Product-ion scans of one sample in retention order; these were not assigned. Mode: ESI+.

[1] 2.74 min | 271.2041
271.203|100
105.044|40
136.950|25
201.121|17
154.965|11
172.974|10
170.937|7
167.134|6
115.028|6
97.047|5
183.098|5
171.094|5
188.901|4
106.046|4
214.904|4
148.987|3
114.891|3
117.969|3
159.092|3

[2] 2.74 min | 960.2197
644.011|100
339.184|69
341.197|44
357.193|17
343.217|14
340.186|12
386.207|10
645.006|9
326.173|6
646.026|5
342.202|5
158.941|5
655.151|4
643.915|4

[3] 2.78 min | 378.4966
376.119|100
339.182|65
296.191|17
174.106|17
172.093|12
186.109|11
130.978|10
340.186|9
202.103|8
158.076|8
256.892|6
198.978|6
308.980|6
376.218|6
295.943|6
151.092|5
312.900|5
360.109|5
105.044|5
184.093|5
148.990|5
173.099|5

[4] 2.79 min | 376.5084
174.109|100
159.081|40
296.191|36
158.075|35
172.092|32
339.190|28
186.106|24
297.193|24
374.188|19
130.977|17
202.104|17
374.317|17
173.100|16
330.207|15
213.136|14
238.941|13
374.226|13
115.935|12
331.183|11
360.105|11
175.098|11
224.139|11

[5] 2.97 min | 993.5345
420.185|100
421.188|40
150.069|35
243.099|19
326.159|19
435.220|18
972.498|13
308.150|13
215.100|13
168.083|13
417.208|12
436.222|11
971.493|10
295.151|10
974.517|9
439.251|9
167.062|9
422.187|8
973.509|8
503.224|6
151.072|6
187.105|6

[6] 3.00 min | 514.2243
514.223|100
150.069|76
308.117|42
353.141|20
505.219|17
505.717|14
206.084|13
503.191|12
376.143|12
293.112|11
433.670|11
492.204|10
140.085|10
447.157|9
492.715|9
151.073|9
367.140|8
271.096|8
512.249|8
168.086|8
511.368|7
483.201|7

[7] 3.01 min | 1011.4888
1011.488|100
436.185|7
439.252|6
644.011|5
967.451|4
622.025|4
243.098|3
993.509|3
339.183|3
1007.550|2
158.942|2
308.149|2
968.451|2
790.928|2
387.206|2
389.223|2
166.063|2
991.519|2
540.268|2
141.078|2
737.357|2
995.458|2

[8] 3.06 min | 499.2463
499.246|100
150.070|79
274.131|54
477.234|19
490.747|16
418.688|15
490.241|14
477.734|12
468.226|11
275.135|10
316.150|10
142.063|9
273.112|9
184.035|9
338.163|9
151.072|9
440.702|8
468.724|7
282.121|7
491.244|7
337.110|7
450.195|7

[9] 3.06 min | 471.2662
150.070|100
136.088|61
142.064|59
326.161|39
181.115|36
308.149|32
298.162|28
295.155|27
226.138|19
114.065|18
151.072|17
359.723|15
86.068|15
185.071|15
368.725|15
434.276|13
225.108|13
360.219|11
209.114|11
344.176|11
360.723|11
366.218|10

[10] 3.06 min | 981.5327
981.534|100
421.190|4
420.185|3
243.098|3
215.102|3
456.149|2
150.067|2
454.145|2
425.234|2
268.118|2
938.512|2
312.145|2
937.504|2
964.518|2
961.513|2
963.509|2
187.105|1
184.032|1
386.199|1
499.242|1
326.139|1
409.202|1

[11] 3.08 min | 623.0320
623.032|100
540.004|81
477.986|30
558.015|28
393.964|19
475.991|18
455.982|14
413.970|11
415.967|11
541.007|9
331.945|8
351.951|6
289.932|5
290.916|4
353.945|4
457.976|4

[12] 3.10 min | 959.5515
644.010|100
339.184|69
386.201|69
326.159|48
439.251|41
341.198|35
420.184|34
209.109|25
308.153|25
340.184|19
942.546|17
645.010|16
941.540|15
800.445|15
440.255|13
150.068|12
423.212|12
498.095|11
499.288|11
215.101|10
503.230|10
503.280|9

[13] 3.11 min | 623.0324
623.032|100
540.005|86
477.986|32
558.016|29
475.991|19
393.964|18
455.983|16
413.971|12
331.944|11
415.968|11
541.008|9
351.952|7
289.932|6
457.980|5
290.915|4
353.948|4
395.960|4
478.984|4

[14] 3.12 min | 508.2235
227.986|100
170.075|62
268.117|57
505.332|57
229.984|51
142.064|48
150.069|46
506.331|34
298.147|26
508.219|25
114.063|22
391.190|22
215.101|20
370.698|17
224.091|17
356.695|16
308.123|16
326.140|16
373.067|14
167.060|12
482.234|11
385.203|10

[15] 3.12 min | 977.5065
420.185|100
243.098|54
421.186|29
959.498|23
215.101|17
268.117|15
960.507|13
423.220|13
540.665|9
298.145|9
541.169|8
244.102|7
503.222|7
717.387|7
257.137|6
961.510|6
295.153|6
167.059|5
804.391|5
150.071|5
308.151|5
805.390|5

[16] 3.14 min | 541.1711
541.171|100
229.984|67
227.986|65
386.032|31
388.028|27
363.136|25
532.167|17
354.130|16
531.166|16
340.132|15
515.191|14
289.106|11
477.172|11
280.100|11
532.667|11
421.133|11
332.117|9
318.119|9
519.159|9
518.158|8
531.667|8
483.132|7

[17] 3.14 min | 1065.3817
1065.382|100
1063.382|88
541.171|12
541.672|8
540.173|6
540.674|5

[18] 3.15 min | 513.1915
170.076|100
511.370|93
229.985|76
227.986|69
268.117|54
142.064|51
114.066|30
215.101|29
298.144|23
167.061|21
224.086|19
370.695|18
409.201|18
391.191|17
120.056|17
171.080|16
187.104|15
356.700|13
250.103|11
357.196|11
269.118|11
326.144|11

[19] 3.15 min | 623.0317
623.032|100
540.004|83
477.986|30
558.015|23
475.990|17
455.983|15
393.963|15
413.971|11
415.966|10
541.007|9
331.945|8
351.952|6
289.932|6
457.977|5

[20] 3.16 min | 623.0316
623.032|100
540.004|83
477.985|33
558.015|25
393.964|20
455.983|16
475.990|15
413.970|11
541.006|10
415.966|10
331.944|9
351.951|7
289.932|5
457.978|5
353.949|4
287.936|4

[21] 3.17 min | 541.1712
538.252|100
538.754|68
150.069|54
539.256|32
308.116|31
541.171|26
229.984|24
227.987|18
516.241|13
529.250|13
309.121|10
388.031|10
363.137|9
517.203|8
479.191|8
386.032|7
151.075|7
317.139|6
354.132|6
480.209|6
519.157|5
391.171|5

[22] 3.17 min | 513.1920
150.069|100
308.117|67
507.229|42
494.227|23
435.683|20
309.120|14
457.698|13
355.158|13
485.219|13
507.735|13
494.728|12
333.143|10
436.186|10
378.161|9
448.693|9
151.073|9
282.119|7
369.156|7
395.172|7
304.130|7
337.110|7
426.679|7

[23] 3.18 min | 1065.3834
987.460|100
1063.381|72
1065.381|70
1061.554|59
988.464|50
1062.554|35
1015.515|26
1016.528|15
989.459|12
516.241|11
1017.527|11
1009.437|9
1031.484|8
516.738|7
971.469|7
1059.548|7
698.320|6
1010.445|5
990.460|5
1032.480|5
1063.563|5
972.487|4

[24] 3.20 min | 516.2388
516.239|100
150.069|68
308.117|41
507.229|24
494.226|14
435.685|11
507.735|10
485.221|10
457.699|8
309.120|8
494.727|8
355.158|8
436.186|7
151.073|7
333.142|7
508.231|5
282.118|5
485.720|5
458.201|5
273.112|4
295.125|4
304.130|4

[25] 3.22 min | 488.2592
150.069|100
170.076|49
140.084|46
142.064|37
215.101|35
308.149|23
114.066|21
251.126|20
168.082|20
298.165|18
243.099|17
250.105|16
185.073|15
295.155|13
326.160|13
226.140|13
254.135|12
376.716|12
120.055|12
151.072|11
70.033|10
187.104|10

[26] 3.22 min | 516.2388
516.238|100
150.069|98
308.117|47
507.228|22
494.224|14
435.683|14
333.141|12
151.073|12
309.122|11
494.724|11
355.155|10
457.700|9
485.218|9
436.186|8
507.733|7
471.128|7
140.084|7
513.256|6
282.118|6
337.108|6
458.200|6
485.721|6

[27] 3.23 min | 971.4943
420.186|100
251.125|84
417.208|47
243.098|45
168.081|32
421.189|30
953.483|28
150.069|21
503.227|21
140.084|20
215.101|17
954.487|16
252.128|13
326.141|12
334.167|12
418.211|11
295.154|9
244.101|8
504.229|7
298.144|6
187.104|6
955.491|5

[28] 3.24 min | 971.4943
420.186|100
251.125|88
243.098|52
417.207|38
168.081|33
421.190|28
953.483|23
150.070|22
140.084|22
503.226|19
215.101|19
954.485|14
334.167|13
252.128|12
326.141|12
418.210|11
295.153|9
244.102|7
504.229|7
187.104|6
298.143|5
120.055|5

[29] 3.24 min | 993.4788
993.476|100
420.186|53
326.161|28
439.249|27
308.150|25
243.098|19
421.189|15
975.524|14
834.445|13
150.069|12
440.253|9
976.525|8
215.101|7
835.445|7
733.398|7
295.154|7
505.218|6
327.163|5
533.275|5
505.721|4
309.154|4
957.512|4

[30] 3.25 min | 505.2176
150.069|100
505.217|79
308.117|54
344.135|31
446.675|28
140.084|24
367.136|18
496.210|18
309.120|15
447.176|15
284.105|15
168.081|13
496.708|12
455.157|12
151.073|9
335.130|9
456.184|9
358.137|8
455.681|8
393.654|8
473.171|8
251.125|7

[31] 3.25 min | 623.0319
623.032|100
540.004|82
477.986|28
558.015|25
393.964|16
475.989|16
455.984|14
413.969|10
415.968|10
541.008|8
331.944|8
351.952|5
457.979|4
289.932|4

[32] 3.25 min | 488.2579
150.069|100
170.076|54
142.063|40
215.101|30
308.148|27
140.083|20
226.138|19
326.163|19
114.066|18
376.713|18
295.152|17
168.080|15
136.088|12
151.074|12
254.136|11
468.260|9
185.073|9
251.125|9
298.164|9
220.118|8
243.099|7
328.190|7

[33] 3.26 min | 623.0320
623.031|100
540.004|89
477.985|35
558.015|29
393.963|21
475.989|19
455.982|18
413.971|12
415.966|12
331.944|11
541.006|9
351.951|8
289.932|7
457.979|6
353.947|5
290.916|5
291.927|4
373.958|4
478.984|4
329.948|4

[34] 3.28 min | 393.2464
188.034|100
100.085|95
170.097|52
154.101|25
138.068|20
205.061|18
189.038|12
186.129|9
101.087|7
190.032|5
171.100|5

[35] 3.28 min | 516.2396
150.069|100
516.239|98
308.116|85
507.228|33
507.735|20
494.226|18
309.121|17
355.160|17
151.073|14
485.220|14
435.685|13
494.730|12
513.256|11
395.168|10
140.083|9
337.115|9
457.699|9
333.141|9
426.682|8
369.155|8
304.130|8
173.089|8

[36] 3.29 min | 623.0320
623.032|100
540.004|83
477.986|31
558.015|29
475.990|19
393.964|18
455.983|15
413.971|13
415.966|11
331.944|10
541.006|10
351.952|7
289.931|5
457.981|5
269.925|4
291.928|4
353.944|4
290.915|4
373.956|4
333.941|4

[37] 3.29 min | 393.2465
100.084|100
188.034|97
170.097|54
138.068|24
154.101|21
205.062|19
189.036|12
186.130|12
101.088|7
171.100|7
260.149|5

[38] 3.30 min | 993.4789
993.477|100
420.185|36
439.249|19
326.161|14
308.150|11
243.098|11
421.189|10
437.233|8
975.516|8
876.396|7
976.536|5
834.446|4
150.069|4
976.469|4
268.117|4
215.101|4
533.273|4
295.154|4
309.151|3
439.188|3
440.256|3
271.153|3

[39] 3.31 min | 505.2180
150.069|100
505.219|59
308.118|49
446.676|23
140.084|20
358.135|20
496.216|19
284.105|18
168.081|15
496.713|14
151.073|14
293.110|14
344.134|12
455.154|11
367.136|11
335.129|10
70.033|9
309.123|9
456.183|8
447.180|8
220.116|7
170.078|7

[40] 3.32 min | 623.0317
623.032|100
540.004|85
477.986|34
558.015|28
393.963|20
475.990|19
455.983|18
413.970|13
331.943|10
415.966|10
541.008|9
351.952|8
457.978|6
289.932|5
353.947|4
290.916|4
333.939|4
287.936|4
329.948|4

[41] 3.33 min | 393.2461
100.085|100
188.033|91
170.097|36
138.069|22
154.101|20
186.130|14
205.062|14
101.088|10
123.057|7
171.099|7
189.037|6
292.179|6
232.153|5
190.027|4
260.156|4
214.127|4

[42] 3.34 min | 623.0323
623.032|100
540.004|83
477.986|32
558.015|26
393.963|20
475.990|17
455.982|16
413.971|11
415.967|11
541.007|10
331.944|8
351.951|7
289.930|6
457.979|6
373.957|4
291.926|4

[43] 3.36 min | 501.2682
150.069|100
140.084|58
168.081|54
389.722|44
334.165|41
170.076|39
70.034|20
390.222|20
215.100|19
298.164|18
295.154|18
226.139|16
151.073|16
352.176|16
220.115|16
366.203|14
328.192|14
185.073|13
254.137|10
335.169|10
243.099|10
498.238|10

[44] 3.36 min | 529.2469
529.247|100
150.069|36
308.118|19
520.242|14
520.742|9
448.692|8
507.234|7
368.166|6
507.735|5
449.192|5
309.122|5
346.151|5
391.170|5
168.082|4
498.230|4
151.074|4
470.705|4
140.084|4
471.207|3
461.700|3
368.665|3
317.139|3

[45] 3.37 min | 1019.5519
420.186|100
465.267|100
334.167|94
352.178|90
243.098|42
1001.542|35
168.081|32
466.270|30
421.188|28
150.070|23
1002.546|22
215.101|18
733.395|17
353.181|17
335.171|16
983.535|15
140.084|14
295.154|12
447.257|12
356.189|9
715.385|9
984.529|9

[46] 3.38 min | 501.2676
150.069|100
140.083|70
168.081|47
334.168|37
170.075|27
295.155|20
389.722|17
498.741|17
410.232|14
70.034|14
243.101|13
226.141|13
215.102|12
274.131|12
171.080|11
185.071|11
308.119|11
390.221|11
498.238|10
151.072|9
468.251|9
352.176|9

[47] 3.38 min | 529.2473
529.247|100
150.069|42
308.118|29
520.744|13
507.231|12
448.690|11
309.123|10
507.732|8
520.243|8
368.165|8
470.705|7
382.162|7
471.207|6
346.150|6
449.195|6
363.133|6
317.141|5
346.653|5
479.711|5
498.728|4
286.122|4
391.166|4

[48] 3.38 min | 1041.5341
1041.536|100
997.511|3
498.098|2
409.198|2
243.098|2
1023.516|2
204.043|2
229.988|2
1024.538|1
951.450|1
529.757|1
998.527|1
500.094|1
1023.400|1
327.161|1
466.113|1
953.466|1
644.014|1
520.240|1
167.036|1
420.192|1
529.250|1

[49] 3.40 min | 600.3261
168.082|100
140.084|91
150.070|89
334.166|22
178.067|20
70.034|18
436.237|16
120.056|15
141.087|14
240.131|13
169.085|13
295.154|11
323.172|11
251.126|10
151.073|10
417.209|10
223.128|10
526.789|9
600.325|9
325.145|9
527.288|8
598.335|8

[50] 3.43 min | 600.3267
140.084|100
150.069|89
168.081|88
70.034|20
251.125|19
178.068|19
334.167|14
527.288|13
526.791|13
206.064|12
141.088|12
325.145|10
436.240|10
600.327|10
295.154|9
417.209|9
565.305|8
120.057|8
507.766|8
223.127|7
434.232|7
438.248|7

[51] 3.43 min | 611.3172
611.317|100
488.225|55
518.762|41
488.725|38
519.263|30
150.069|21
520.225|20
168.081|16
520.726|16
519.765|13
140.084|12
489.227|10
208.077|10
580.780|9
334.169|8
120.054|6
70.034|6
581.280|4
521.231|4
460.222|4
380.685|4
583.793|4

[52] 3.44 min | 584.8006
140.084|100
168.082|75
150.070|35
334.167|31
558.010|23
447.258|11
492.279|11
181.116|10
436.229|10
151.070|10
251.125|8
429.243|8
70.032|8
360.153|8
295.151|8
229.982|7
335.168|7
186.092|7
455.983|7
241.137|7
409.240|7
464.269|7

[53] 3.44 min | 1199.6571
1199.655|100
436.236|7
1014.559|5
420.184|4
1015.553|4
1197.649|3
437.240|3
168.083|3
334.169|2
140.082|2
1016.551|2
602.315|2
251.124|2
1183.637|1
408.232|1
644.029|1
150.071|1
714.331|1
295.146|1
603.312|1
1196.599|1
241.136|1

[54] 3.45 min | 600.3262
140.084|100
168.081|76
150.069|74
526.790|16
178.067|15
70.034|15
251.125|14
325.145|13
436.238|12
141.088|11
334.167|11
120.056|10
600.324|10
438.247|9
527.292|9
169.086|9
151.071|9
295.154|9
417.207|9
507.771|8
438.749|8
223.127|8

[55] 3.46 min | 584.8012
140.084|100
168.081|64
150.069|38
334.166|31
558.017|24
295.156|15
70.033|12
296.151|12
151.068|11
223.127|11
141.088|10
251.126|9
436.237|9
492.282|9
447.263|9
559.312|9
357.703|8
335.171|8
333.176|7
179.059|7
149.004|7
519.278|7

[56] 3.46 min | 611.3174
611.317|100
488.226|71
518.763|58
519.263|39
488.724|33
520.227|27
150.070|23
140.083|22
168.082|17
520.727|12
489.228|8
519.766|8
580.777|7
208.076|7
70.034|5
581.285|5
120.055|5
334.168|5
215.101|5
489.722|5
223.128|4
479.220|4

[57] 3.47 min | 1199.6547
1199.655|100
1014.553|6
436.242|6
168.082|6
1015.546|6
140.083|4
420.186|3
334.168|3
602.316|3
297.146|2
644.011|2
1197.646|2
437.239|2
417.199|2
720.400|2
1183.627|2
703.369|2
864.668|2
243.098|1
1016.547|1
598.330|1

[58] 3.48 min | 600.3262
140.084|100
168.081|76
150.069|67
251.124|14
526.791|13
334.165|12
70.033|12
178.068|11
436.239|11
120.056|10
438.248|10
295.153|10
186.094|9
325.145|8
151.072|7
206.064|7
417.209|7
141.089|7
223.131|6
169.084|6
527.294|6
600.327|5

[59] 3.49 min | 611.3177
611.320|100
140.083|70
488.225|68
150.069|58
168.081|48
518.761|42
519.262|41
488.725|39
215.102|22
580.781|21
436.235|21
417.210|18
520.220|17
334.167|15
70.033|13
520.724|12
352.172|12
295.156|12
208.077|11
251.123|11
120.055|10
581.282|10

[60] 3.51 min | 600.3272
140.084|100
168.081|83
150.069|80
334.166|33
178.068|16
251.128|14
169.086|13
436.233|11
141.085|11
419.223|11
438.249|10
223.127|10
352.179|10
526.787|10
600.327|10
120.055|9
438.749|9
598.358|9
437.243|9
417.203|9
186.095|8
598.313|8

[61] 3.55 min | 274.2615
274.262|100
256.250|13
88.047|9
106.058|6
136.952|3
84.931|3
172.972|2
188.950|2
257.260|2
70.034|2
93.041|2
99.958|2
206.965|2
163.057|2
169.083|2
152.925|2

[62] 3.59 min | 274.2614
274.261|100
256.249|16
106.060|9
88.046|7
136.952|7
230.233|6
154.963|5
257.253|5
70.034|5
102.063|5
99.961|4
84.934|4
170.940|3
176.917|3
140.895|3
152.924|3
194.931|3
176.984|2
201.142|2
250.953|2

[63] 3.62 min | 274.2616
274.261|100
256.247|18
84.931|9
136.951|8
88.046|7
106.060|6
176.921|5
152.120|5
208.188|4
188.951|4
102.064|4
110.068|3
180.965|3
158.908|3
154.963|3
230.227|3
254.194|3
130.978|3
232.916|3
149.108|2
196.929|2
104.044|2

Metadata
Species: Cyanobacteria
Acquired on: maXis
Method: C18 reversed phase, ESI, maXis Q-TOF
Project: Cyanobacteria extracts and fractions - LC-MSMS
